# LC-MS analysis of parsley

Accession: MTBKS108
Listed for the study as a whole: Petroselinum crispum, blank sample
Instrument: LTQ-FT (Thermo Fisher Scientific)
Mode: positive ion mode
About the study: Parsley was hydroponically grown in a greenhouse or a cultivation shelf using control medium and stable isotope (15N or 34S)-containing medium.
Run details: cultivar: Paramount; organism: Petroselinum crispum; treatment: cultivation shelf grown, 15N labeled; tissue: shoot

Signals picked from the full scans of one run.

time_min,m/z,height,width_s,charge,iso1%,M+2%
46.65,619.2635,1.5e5,11,1,19,3
46.77,651.1561,4.0e6,18,1,32,8
46.84,667.2577,2.8e5,16,1,32,3
46.88,593.2837,1.5e5,14,1,17,2
47.18,433.1138,1.0e6,14,1,22,1
47.22,737.2334,2.8e5,14,1,31,3
47.26,681.2742,3.1e5,18,-,-,-
47.26,907.3638,2.2e5,11,1,31,4
47.29,683.2883,2.4e6,18,1,38,8
47.29,682.2927,2.6e5,16,-,-,-
47.41,486.2577,6.2e5,13,1,17,1
47.41,521.1324,4.0e5,13,1,20,2
47.41,654.1769,3.0e5,15,-,-,-
47.41,1119.3944,2.9e5,11,1,32,9
47.44,937.4613,4.0e5,11,1,30,6
47.44,339.0940,2.8e5,15,1,8,-
47.51,1301.3237,1.8e6,12,1,68,31
47.57,130.3153,7.3e5,8,-,-,-
47.57,216.8341,4.0e5,8,1,11,-
47.57,130.3553,4.0e5,6,-,-,-
47.61,655.1852,1.6e5,6,-,-,-
47.64,656.2095,2.3e5,13,-,-,-
47.64,118.8375,2.1e5,9,-,-,-
47.64,646.1783,1.9e5,11,-,-,-
47.64,162.9175,1.8e5,24,-,-,-
47.64,130.1145,1.7e5,13,-,-,-
47.64,108.5564,1.6e5,11,-,-,-
47.64,118.8710,1.4e5,15,-,-,-
47.64,162.7292,1.4e5,11,-,-,-
47.68,130.2751,2.3e6,17,-,-,-
47.68,130.2350,1.9e6,17,-,-,-
47.68,651.1340,1.7e6,26,1,21,5
47.68,651.1122,1.0e6,28,-,-,-
47.68,325.8293,5.8e5,17,1,4,-
47.68,162.8551,4.5e5,21,-,-,-
47.68,325.3279,4.1e5,21,1,8,-
47.68,648.1612,3.0e5,22,-,-,-
47.68,217.1663,2.8e5,19,3,56,-
47.68,650.1747,1.9e5,21,-,-,-
47.68,271.0617,1.9e5,26,1,13,-
